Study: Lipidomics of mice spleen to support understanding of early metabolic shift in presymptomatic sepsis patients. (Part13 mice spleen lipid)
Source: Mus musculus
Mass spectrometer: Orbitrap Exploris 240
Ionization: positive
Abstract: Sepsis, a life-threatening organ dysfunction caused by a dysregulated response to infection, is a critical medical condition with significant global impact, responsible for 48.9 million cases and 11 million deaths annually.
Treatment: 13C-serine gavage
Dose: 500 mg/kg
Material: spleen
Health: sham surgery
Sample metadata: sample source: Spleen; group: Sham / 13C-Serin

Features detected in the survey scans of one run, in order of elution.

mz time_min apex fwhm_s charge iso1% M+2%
727.143 4.40 1.5e6 7 1 69 54
503.887 4.40 1.2e6 5 2 78 -
818.242 4.40 9.6e5 7 1 74 68
853.231 4.40 6.5e5 5 - - -
767.135 4.40 4.1e5 5 1 70 70
808.224 4.41 6.2e5 10 1 61 40
1006.769 4.41 4.5e5 5 1 70 23
788.195 4.41 3.1e5 7 1 74 -
780.191 4.42 1.9e6 5 1 60 60
667.177 4.42 1.8e6 8 1 58 46
836.254 4.42 9.3e5 6 1 62 52
771.517 4.42 7.8e5 5 1 47 14
758.276 4.42 5.7e5 7 1 69 59
745.153 4.42 5.5e5 6 1 66 60
793.499 4.42 3.3e5 5 1 73 -
788.544 4.44 2.7e6 5 1 44 13
337.274 4.44 5.2e5 5 - - -
496.472 4.44 5.0e5 5 1 30 -
753.506 4.44 3.5e5 4 - - -
798.561 4.46 3.8e5 6 1 45 -
580.228 4.47 1.4e6 5 1 52 43
355.070 4.47 1.3e6 5 1 35 18
972.164 4.47 1.2e6 5 1 86 80
221.084 4.47 7.5e5 5 - - -
239.095 4.47 7.0e5 5 1 21 -
535.170 4.47 6.9e5 5 - - -
536.170 4.47 4.6e5 5 1 46 -
1029.227 4.47 4.5e5 5 1 87 54
223.067 4.47 3.3e5 4 - - -
573.126 4.48 3.9e5 5 1 50 46
1028.227 4.48 3.8e5 9 - - -
422.399 4.49 2.3e6 5 1 29 6
829.584 4.51 2.6e6 4 1 53 15
842.578 4.51 3.1e5 5 - - -
843.603 4.52 9.3e5 4 1 53 16
857.615 4.52 6.2e5 5 1 63 21
714.250 4.53 5.2e5 4 1 64 31
202.078 4.55 2.5e6 5 1 15 -
823.605 4.55 1.5e6 5 1 50 12
412.306 4.55 6.5e5 5 2 48 -
613.111 4.55 4.5e5 5 - - -
836.200 4.55 4.2e5 5 1 69 60
501.390 4.55 3.3e5 5 1 33 -
640.195 4.57 3.2e6 5 1 59 40
299.062 4.57 1.3e6 4 1 19 20
297.082 4.57 8.7e5 5 1 22 19
654.210 4.57 8.2e5 5 1 55 37
633.093 4.57 4.4e5 5 1 51 67
203.086 4.58 4.8e5 5 - - -
862.560 4.58 4.3e5 4 1 55 -
838.560 4.58 3.8e5 5 1 50 -
736.543 4.59 5.2e5 5 1 56 26
834.274 4.59 3.4e5 7 1 63 57
626.180 4.59 3.1e5 5 1 65 -
778.210 4.60 4.5e5 6 1 77 57
658.439 4.61 1.2e6 5 1 49 11
585.349 4.61 5.3e5 5 1 36 -
806.243 4.63 6.6e5 5 1 75 56
490.232 4.63 4.4e5 5 1 40 23
743.175 4.64 6.3e5 7 1 68 56
888.575 4.68 6.8e5 5 1 58 19
580.228 4.71 7.6e5 3 - - -
297.082 4.75 2.9e6 5 - - -
227.022 4.75 2.2e6 5 - - -
227.451 4.75 2.2e6 6 - - -
429.089 4.77 4.0e6 5 - - -
503.107 4.77 2.8e6 6 - - -
817.259 4.78 4.1e6 5 - - -
223.063 4.78 4.0e6 5 - - -
225.043 4.78 4.0e6 5 - - -
285.010 4.78 3.7e6 4 - - -
801.159 4.78 2.8e6 6 1 67 -
268.978 4.78 2.7e6 5 - - -
430.089 4.78 2.2e6 3 - - -
790.248 4.79 3.4e6 6 - - -
519.139 4.79 3.2e6 5 - - -
703.214 4.79 2.4e6 14 1 58 -
791.248 4.80 3.7e6 6 - - -
698.499 4.81 3.2e6 5 1 41 -
628.195 4.82 1.0e6 17 - - -
713.518 4.83 9.7e5 3 - - -
613.164 4.83 7.4e5 13 - - -
658.438 4.84 3.2e5 3 - - -
482.406 4.84 3.1e5 3 - - -
912.197 4.85 9.5e5 5 1 77 63
821.533 4.85 4.6e5 4 - - -
828.554 4.85 3.9e5 5 - - -
859.482 4.85 3.4e5 2 - - -
838.560 4.86 2.5e6 5 1 53 -
751.620 4.86 2.5e6 5 1 49 -
555.196 4.86 7.3e5 4 1 34 -
573.126 4.86 5.9e5 4 - - -
614.163 4.86 4.6e5 4 - - -
630.193 4.86 3.1e5 37 - - -
376.314 4.87 1.4e6 6 2 46 -
588.454 4.88 5.9e5 5 1 50 -
515.365 4.88 4.0e5 3 - - -
608.465 4.90 4.5e5 6 1 35 -
804.226 4.92 1.1e6 4 1 57 56
614.470 4.92 4.3e5 5 - - -
745.154 4.93 2.9e6 5 1 70 60
783.110 4.93 2.2e6 5 1 68 52
818.238 4.93 6.9e5 5 - - -
788.197 4.93 4.2e5 5 1 78 -
740.603 4.93 3.7e5 12 - - -
738.524 4.93 3.4e5 6 1 61 -
819.241 4.94 6.2e5 5 - - -
864.574 4.95 1.1e6 5 1 50 21
730.245 4.95 3.8e5 5 - - -
696.483 4.96 8.1e5 5 1 50 -
836.199 4.97 4.0e6 6 - - -
837.200 4.97 3.6e6 5 1 77 40
752.546 4.97 9.3e5 5 1 61 -
802.162 4.97 4.1e5 5 1 82 -
864.232 4.97 3.7e5 13 - - -
645.476 4.98 1.1e6 6 2 90 -
430.653 4.98 4.4e5 6 3 91 -
519.139 5.00 3.1e6 5 1 45 32
503.108 5.02 1.6e6 5 1 43 34
624.255 5.02 4.9e5 5 1 60 36
686.181 5.02 3.4e5 5 1 64 44
878.570 5.05 8.3e5 6 1 60 17
596.223 5.05 3.8e5 11 1 54 42
818.241 5.06 5.3e5 5 1 82 70
805.557 5.07 3.4e5 9 - - -
912.197 5.08 5.8e5 5 1 75 76
469.365 5.09 5.0e5 5 1 46 9
675.543 5.09 4.2e5 7 1 40 -
566.213 5.10 1.0e6 5 1 57 36
822.146 5.10 8.4e5 5 1 67 62
972.164 5.10 8.3e5 9 1 90 84
840.575 5.12 1.4e6 6 1 47 20
429.373 5.12 1.3e6 5 1 45 10
448.391 5.12 3.8e5 5 1 43 -
1028.227 5.12 3.1e5 7 1 98 92
700.253 5.14 3.3e5 5 1 66 44
595.137 5.15 6.4e5 5 1 59 43
599.365 5.15 3.6e5 8 - - -
819.514 5.15 3.2e5 6 1 47 -
814.559 5.16 2.5e6 5 1 49 13
797.533 5.16 7.0e5 5 1 46 12
684.455 5.16 3.0e5 5 1 64 18
535.170 5.17 1.7e6 6 1 46 29
552.197 5.17 8.1e5 6 1 50 29
778.538 5.18 6.0e5 7 1 43 -
788.543 5.19 3.6e5 5 1 38 -
926.250 5.20 1.1e6 6 1 93 84
672.454 5.20 5.6e5 14 1 48 -
577.381 5.22 3.2e5 6 1 44 -
650.470 5.23 6.6e5 6 1 44 11
678.507 5.23 3.8e5 8 1 45 -
707.112 5.26 3.9e5 5 1 60 73
669.155 5.27 3.0e6 5 1 61 45
714.214 5.27 6.3e5 5 - - -
715.215 5.27 5.0e5 5 1 62 35
645.476 5.27 3.2e5 5 2 67 -
780.554 5.28 6.0e5 7 1 56 -
667.176 5.29 3.2e5 6 1 62 -
767.135 5.30 3.7e6 5 1 71 60
818.242 5.30 2.6e6 6 - - -
819.243 5.30 2.2e6 5 1 78 38
745.154 5.31 1.1e6 6 - - -
788.196 5.31 9.9e5 4 1 61 -
746.154 5.31 8.5e5 6 - - -
747.153 5.31 6.9e5 5 1 49 33
673.168 5.31 6.0e5 6 - - -
776.195 5.31 5.0e5 6 - - -
763.544 5.31 4.8e5 7 1 77 24
730.245 5.31 3.0e5 20 - - -
701.559 5.32 3.1e6 6 1 42 12
674.166 5.32 4.5e5 7 1 52 -
462.147 5.33 1.9e6 6 1 40 24
612.200 5.34 3.4e6 7 1 59 39
790.559 5.34 3.2e6 6 1 45 15
773.533 5.34 1.3e6 6 1 49 12
795.515 5.34 4.8e5 5 1 50 -
339.290 5.34 4.4e5 6 1 18 -
755.521 5.34 3.5e5 5 1 55 -
811.480 5.34 3.0e5 6 1 50 -
337.274 5.35 3.6e5 6 1 30 -
808.512 5.40 1.1e6 6 1 52 -
426.431 5.40 7.2e5 5 1 25 -
752.539 5.40 4.5e5 5 - - -
726.305 5.41 1.2e6 5 - - -
727.305 5.41 9.1e5 5 1 66 27
611.365 5.41 6.5e5 5 1 59 -
697.253 5.41 5.6e5 7 - - -
372.102 5.41 5.5e5 7 - - -
968.260 5.42 1.4e6 5 1 74 64
445.120 5.42 1.3e6 12 1 38 26
371.101 5.42 1.3e6 8 - - -
691.172 5.42 1.1e6 5 1 65 59
926.251 5.42 7.7e5 7 1 76 69
954.242 5.42 5.9e5 6 - - -
299.062 5.42 5.4e5 7 - - -
711.268 5.42 4.7e5 5 - - -
933.126 5.42 4.0e5 5 1 86 88
818.282 5.42 3.6e5 7 - - -
268.979 5.42 3.4e5 5 - - -
675.199 5.42 3.0e5 5 - - -
355.070 5.43 2.1e6 5 1 28 22
712.292 5.43 1.8e6 5 1 53 44
684.454 5.43 1.5e6 5 1 53 -
940.229 5.43 1.4e6 7 1 90 77
671.183 5.43 1.1e6 5 - - -
704.523 5.43 9.9e5 15 - - -
577.126 5.43 7.8e5 5 1 46 37
203.086 5.43 7.2e5 5 - - -
955.241 5.43 6.2e5 5 1 80 48
684.256 5.43 5.8e5 5 1 49 40
202.078 5.44 3.1e6 5 1 13 -
672.179 5.44 8.6e5 5 - - -
610.183 5.44 3.5e5 6 - - -
765.635 5.44 3.3e5 5 - - -
971.259 5.45 5.3e5 7 1 65 -
728.523 5.45 4.2e5 9 - - -
1000.267 5.45 3.8e5 6 1 67 69
674.166 5.45 3.4e5 5 - - -
716.229 5.46 2.7e6 5 1 70 56
804.553 5.46 1.3e6 13 1 45 -
745.262 5.46 3.3e5 29 - - -
705.525 5.46 3.3e5 16 - - -
427.378 5.48 7.4e5 5 1 27 -
449.360 5.48 5.6e5 5 1 27 -
500.467 5.48 5.1e5 5 1 42 -
880.584 5.49 4.0e5 8 1 50 -
837.620 5.51 6.2e5 7 1 60 21
472.436 5.51 3.6e5 5 1 25 -
419.314 5.51 3.2e5 8 2 41 -
859.533 5.52 3.9e5 5 1 55 19
570.456 5.52 3.1e5 12 1 34 -
876.561 5.53 1.5e6 6 1 58 17
752.537 5.53 3.5e5 5 1 63 -
834.528 5.53 3.4e5 8 1 74 28
1028.226 5.53 3.3e5 6 1 95 80
972.164 5.54 5.1e5 7 1 84 71
741.195 5.54 3.9e5 7 1 66 52
367.227 5.54 3.0e5 5 - - -
754.538 5.55 2.4e6 7 1 48 13
804.226 5.56 2.5e6 5 1 68 56
818.242 5.56 2.1e6 6 1 78 60
767.135 5.56 1.7e6 6 1 67 58
783.110 5.56 1.7e6 6 1 73 63
745.154 5.56 9.8e5 5 1 75 58
1034.798 5.56 5.2e5 5 1 59 23
517.903 5.57 2.0e6 5 2 64 -
788.269 5.63 9.2e5 6 1 76 59
926.253 5.64 5.3e5 7 - - -
650.470 5.64 4.9e5 7 1 45 10
917.148 5.66 5.5e5 6 1 88 86
516.426 5.66 3.7e5 6 1 41 -
933.127 5.67 7.0e5 6 1 91 83
672.165 5.67 3.2e5 16 1 59 44
940.229 5.68 2.8e6 6 1 87 79
968.260 5.68 2.5e6 7 1 93 80
954.244 5.68 1.1e6 6 1 93 81
877.160 5.68 5.6e5 6 1 80 77
640.232 5.68 4.6e5 7 1 54 42
902.575 5.69 1.6e6 7 1 55 19
698.499 5.70 1.5e6 6 1 48 14
885.549 5.70 3.5e5 7 1 54 -
754.564 5.71 1.9e6 5 1 59 18
726.531 5.71 7.1e5 5 1 47 -
740.547 5.71 3.9e5 5 1 47 -
531.407 5.72 3.0e5 5 1 31 -
762.507 5.73 3.3e5 5 1 44 -
784.513 5.75 1.3e6 7 1 57 19
812.524 5.75 5.2e5 7 1 65 23
840.574 5.75 4.8e5 6 1 38 -
687.123 5.75 3.8e5 5 - - -
714.214 5.76 1.9e6 7 1 54 45
878.252 5.76 5.5e5 5 1 80 68
728.231 5.76 5.2e5 7 1 49 32
203.086 5.76 4.6e5 6 - - -
822.147 5.76 4.5e5 5 - - -
816.575 5.76 4.3e5 7 1 40 -
823.147 5.76 4.0e5 5 1 71 40
852.553 5.76 3.9e5 10 - - -
299.062 5.76 3.6e5 8 - - -
806.264 5.76 3.0e5 8 - - -
864.231 5.77 1.6e6 6 1 79 63
801.162 5.77 9.2e5 5 1 66 52
857.130 5.77 4.6e5 5 1 85 68
804.553 5.80 4.4e5 7 1 56 -
669.156 5.81 4.9e5 10 1 62 63
939.212 5.82 3.8e5 7 - - -
910.219 5.82 3.5e5 10 1 68 -
938.211 5.82 3.3e5 6 - - -
933.127 5.83 1.1e6 7 1 89 78
919.149 5.83 7.2e5 6 1 52 32
918.146 5.83 6.9e5 6 - - -
917.149 5.83 6.5e5 6 - - -
877.160 5.83 5.3e5 5 1 70 78
790.575 5.83 4.3e5 9 - - -
954.244 5.84 1.6e6 7 1 85 82
858.482 5.84 4.7e5 7 1 79 30
788.269 5.86 5.6e5 7 1 80 56
519.139 5.86 3.1e5 7 - - -
914.545 5.87 5.3e5 8 1 70 34
689.560 5.88 2.4e6 7 1 45 11
445.120 5.88 1.5e6 6 1 43 26
355.070 5.88 7.6e5 6 1 28 28
804.266 5.88 4.8e5 5 1 74 48
640.232 5.88 4.3e5 7 1 61 49
856.585 5.89 1.3e6 7 1 55 -
647.144 5.89 7.9e5 5 1 53 57
668.263 5.89 7.0e5 6 1 60 -
627.148 5.89 3.8e5 5 - - -
627.284 5.89 3.7e5 6 1 53 -
627.162 5.89 3.4e5 4 - - -
878.574 5.90 3.9e5 5 1 47 -
832.294 5.90 3.6e5 6 1 83 -
810.528 5.91 6.9e5 10 1 51 -
368.389 5.92 6.3e5 5 1 26 -
760.512 5.93 4.1e5 9 - - -
517.902 5.94 5.3e5 6 2 58 -
792.552 5.94 4.4e5 7 - - -
790.212 5.97 3.1e6 5 1 71 58
745.154 5.97 5.5e5 6 - - -
746.153 5.97 4.3e5 7 1 75 40
767.135 5.97 4.2e5 5 1 64 55
804.226 5.98 1.1e6 5 1 70 61
758.560 5.98 1.1e6 13 1 32 -
783.110 5.98 9.6e5 5 1 68 59
818.241 5.98 7.4e5 6 1 79 70
670.242 5.99 1.6e6 7 1 58 43
577.127 5.99 4.3e5 6 1 51 29
692.523 6.00 3.0e5 8 1 45 26
698.274 6.01 3.6e5 6 1 62 -
664.486 6.01 3.3e5 8 1 50 -
240.096 6.02 3.3e6 3 - - -
488.301 6.02 1.3e6 5 - - -
554.176 6.02 3.4e5 15 1 56 35
972.164 6.03 5.0e5 7 1 93 93
1028.226 6.04 3.3e5 7 1 80 74
730.245 6.08 8.6e5 3 - - -
731.246 6.08 8.5e5 3 1 65 -
550.483 6.08 3.7e5 7 - - -
595.136 6.09 3.5e6 5 1 54 36
788.522 6.09 2.3e6 7 1 56 -
723.143 6.09 1.6e6 5 1 67 59
828.553 6.09 1.1e6 5 - - -
224.128 6.09 9.2e5 79 - - -
784.586 6.09 4.3e5 3 - - -
281.051 6.14 1.4e6 7 - - -
268.978 6.15 3.6e6 5 - - -
835.231 6.15 2.6e6 5 1 55 -
857.202 6.15 2.6e6 8 1 84 -
429.089 6.15 2.5e6 5 - - -
308.026 6.15 2.5e6 6 - - -
832.584 6.15 1.5e6 8 - - -
373.099 6.15 8.5e5 5 - - -
877.261 6.16 3.5e6 7 - - -
371.101 6.16 3.5e6 6 - - -
285.009 6.16 3.4e6 5 - - -
864.266 6.16 2.8e6 8 1 78 63
372.102 6.16 1.8e6 6 - - -
903.261 6.16 1.8e6 4 - - -
213.065 6.16 1.7e6 6 - - -
212.816 6.16 1.7e6 7 - - -
901.261 6.16 1.5e6 5 1 87 -
876.265 6.16 1.5e6 7 - - -
213.060 6.16 1.3e6 7 - - -
227.453 6.16 1.2e6 3 - - -
212.566 6.17 2.4e6 7 - - -
445.120 6.17 2.3e6 7 - - -
223.064 6.17 1.8e6 7 - - -
227.022 6.17 1.6e6 4 - - -
248.059 6.17 8.9e5 6 - - -
213.315 6.17 8.9e5 8 - - -
896.300 6.18 2.9e6 7 - - -
225.043 6.18 2.0e6 7 - - -
867.265 6.18 1.2e6 8 - - -
227.448 6.18 9.0e5 8 - - -
202.072 6.20 1.2e6 5 - - -
758.560 6.23 6.5e5 8 - - -
564.251 6.24 2.7e6 5 1 39 29
842.591 6.24 1.3e6 5 - - -
790.572 6.25 4.5e5 5 - - -
654.247 6.26 9.3e5 3 1 44 -
610.190 6.26 7.0e5 5 1 63 -
779.232 6.26 4.9e5 22 - - -
719.539 6.26 3.3e5 4 - - -
582.473 6.27 2.4e6 5 1 32 -
519.139 6.27 1.6e6 7 1 49 32
609.189 6.27 9.6e5 5 - - -
504.108 6.27 3.4e5 5 - - -
751.583 6.28 1.1e6 5 1 47 -
735.242 6.28 3.6e5 7 - - -
758.276 6.29 9.6e5 7 1 70 46
376.295 6.29 4.6e5 5 2 56 -
579.106 6.30 1.2e6 6 1 59 36
475.004 6.30 4.4e5 6 - - -
769.140 6.30 4.0e5 6 1 52 38
727.234 6.30 3.8e5 6 - - -
707.169 6.31 2.0e6 7 1 59 46
563.074 6.31 1.1e6 7 1 59 45
655.195 6.31 4.1e5 5 - - -
728.231 6.33 9.0e5 6 1 74 -
716.229 6.33 5.7e5 6 1 72 55
